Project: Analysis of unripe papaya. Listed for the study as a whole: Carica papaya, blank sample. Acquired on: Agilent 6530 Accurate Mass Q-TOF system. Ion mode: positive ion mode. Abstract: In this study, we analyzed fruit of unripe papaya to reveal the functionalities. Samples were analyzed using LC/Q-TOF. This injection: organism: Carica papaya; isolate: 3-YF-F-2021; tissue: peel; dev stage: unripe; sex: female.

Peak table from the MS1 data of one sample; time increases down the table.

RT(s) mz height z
1422 113.963 1.5e3 -
1422 140.954 1.9e3 -
1423 182.978 2.1e3 -
1423 261.109 3.1e3 -
1424 239.128 2.5e3 -
1425 924.015 2.6e3 -
1432 115.076 2.9e3 -
1432 221.138 1.7e3 -
1432 239.131 1.9e3 -
1433 182.978 1.8e3 -
1433 163.036 1.3e3 -
1435 103.956 1.2e3 -
1436 163.038 2.1e3 -
1436 87.925 1.4e3 -
1437 238.180 1.3e3 -
1439 124.963 1.2e3 -
1439 158.001 1.2e3 -
1441 128.953 1.3e3 -
1443 140.958 1.4e3 -
1444 240.131 2.2e3 -
1445 277.082 1.3e3 -
1445 313.162 2.3e3 -
1446 291.179 2.2e3 -
1446 291.182 2.5e3 -
1446 277.087 1.3e3 -
1448 140.955 1.7e3 -
1450 182.976 1.6e3 -
1450 694.142 1.3e3 -
1451 277.084 1.4e3 -
1453 77.039 1.9e3 -
1457 182.977 1.4e3 -
1459 59.054 1.2e3 -
1459 131.930 1.6e3 -
1460 217.109 1.9e3 -
1461 182.979 1.4e3 -
1462 98.013 1.2e3 -
1463 694.142 1.3e3 -
1465 329.023 1.6e3 -
1465 140.958 1.6e3 -
1466 123.044 1.8e3 -
1468 270.170 1.7e3 -
1468 256.155 1.2e3 -
1468 128.952 1.3e3 -
1470 87.925 1.5e3 -
1470 223.065 1.9e3 -
1471 140.956 1.5e3 -
1473 262.113 1.5e3 -
1474 277.087 1.2e3 -
1474 227.127 2.4e3 -
1474 199.179 2.0e3 -
1475 252.155 1.2e3 -
1475 98.963 1.2e3 -
1475 252.160 1.2e3 -
1475 924.015 2.3e3 -
1476 113.963 1.5e3 -
1477 206.148 1.5e3 -
1477 124.963 1.4e3 -
1478 182.978 1.6e3 -
1479 238.180 1.3e3 -
1480 140.956 1.8e3 -
1481 109.944 1.4e3 -
1482 229.196 1.4e3 -
1482 240.134 1.2e3 -
1482 262.110 1.3e3 -
1482 105.034 1.4e3 -
1483 87.925 1.5e3 -
1483 240.129 1.3e3 -
1485 250.178 1.6e3 -
1486 182.978 1.5e3 -
1488 694.141 1.3e3 -
1488 140.957 1.7e3 -
1489 163.130 2.1e3 -
1490 98.963 1.3e3 -
1491 193.156 1.5e3 -
1493 250.178 2.9e3 -
1493 87.925 1.2e3 -
1494 59.054 1.4e3 -
1495 223.063 2.3e3 -
1495 140.954 1.8e3 -
1497 276.282 1.5e3 -
1498 113.963 1.4e3 -
1498 101.072 2.0e3 -
1499 182.979 1.5e3 -
1501 109.944 1.3e3 -
1501 193.150 1.3e3 -
1503 408.307 1.2e3 -
1503 182.976 1.5e3 -
1505 98.963 1.2e3 -
1506 163.129 1.8e3 -
1506 924.014 2.5e3 -
1506 59.056 1.2e3 -
1507 237.114 1.9e3 -
1507 140.956 1.8e3 -
1507 163.132 1.9e3 -
1508 237.111 2.2e3 -
1508 182.982 1.4e3 -
1508 318.299 1.3e3 -
1509 213.998 1.5e3 -
1512 694.138 1.2e3 -
1513 182.980 1.8e3 -
1513 59.054 1.5e3 -
1513 124.964 1.4e3 -
1513 290.269 1.9e3 -
1516 181.122 1.6e3 -
1517 924.012 2.2e3 -
1517 217.107 2.6e3 -
1518 182.978 1.6e3 -
1518 238.177 1.3e3 -
1520 101.072 1.7e3 -
1522 128.952 1.3e3 -
1523 111.984 1.4e3 -
1523 182.978 1.3e3 -
1524 140.956 1.5e3 -
1525 163.130 1.9e3 -
1525 223.064 2.4e3 -
1528 101.073 1.8e3 -
1528 59.056 1.3e3 -
1529 159.156 2.2e3 -
1529 259.094 2.1e3 -
1530 254.139 1.7e3 -
1530 182.980 1.9e3 -
1530 182.976 1.4e3 -
1531 288.288 1.3e3 -
1533 59.053 1.4e3 -
1533 140.956 1.4e3 -
1534 924.015 2.6e3 -
1534 163.131 2.0e3 -
1535 182.976 1.5e3 -
1535 272.257 2.0e3 -
1535 237.115 1.7e3 -
1536 249.206 1.5e3 -
1538 182.979 1.4e3 -
1539 140.958 1.7e3 -
1541 59.055 1.4e3 -
1543 113.964 1.2e3 -
1546 163.129 1.9e3 -
1547 59.055 1.4e3 -
1548 59.058 1.3e3 -
1548 288.289 2.0e3 -
1549 408.309 1.2e3 -
1551 98.963 1.3e3 -
1551 87.926 1.2e3 -
1555 694.140 1.3e3 -
1556 140.954 1.6e3 -
1556 182.978 1.9e3 -
1557 103.956 1.2e3 -
1557 924.014 2.4e3 -
1558 163.131 2.2e3 -
1559 140.956 1.3e3 -
1560 59.056 1.5e3 -
1564 140.958 1.3e3 -
1567 87.925 1.2e3 -
1567 182.977 1.5e3 -
1568 924.015 2.3e3 -
1571 182.979 1.5e3 -
1573 425.135 1.5e3 -
1573 409.162 2.8e3 -
1573 140.956 1.5e3 -
1574 105.070 2.2e3 -
1574 182.974 1.5e3 -
1574 425.137 1.8e3 -
1574 267.123 1.6e3 -
1574 418.221 1.9e3 -
1575 131.930 1.6e3 -
1576 214.252 1.8e3 -
1577 59.056 1.3e3 -
1579 694.141 1.2e3 -
1579 182.979 1.7e3 -
1581 182.975 1.3e3 -
1581 219.173 1.2e3 -
1582 228.195 1.6e3 -
1583 694.141 1.2e3 -
1584 172.169 1.9e3 -
1588 182.975 1.4e3 -
1595 182.973 1.4e3 -
1599 140.956 1.5e3 -
1600 113.963 1.5e3 -
1600 140.959 1.2e3 -
1600 274.273 1.2e3 -
1601 182.978 1.5e3 -
1602 59.058 1.2e3 -
1603 158.967 2.3e3 -
1604 140.956 1.3e3 -
1605 182.974 1.5e3 -
1606 103.956 1.4e3 -
1607 228.197 1.8e3 -
1608 265.104 2.2e3 -
1608 182.979 1.2e3 -
1610 163.128 1.4e3 -
1610 140.955 1.3e3 -
1611 330.264 2.4e3 -
1612 330.262 2.6e3 -
1613 228.195 1.5e3 -
1614 72.938 1.3e3 -
1614 182.976 1.8e3 -
1616 230.247 2.4e3 -
1617 182.975 1.4e3 -
1620 694.142 1.3e3 -
1623 228.195 1.7e3 -
1624 140.956 1.2e3 -
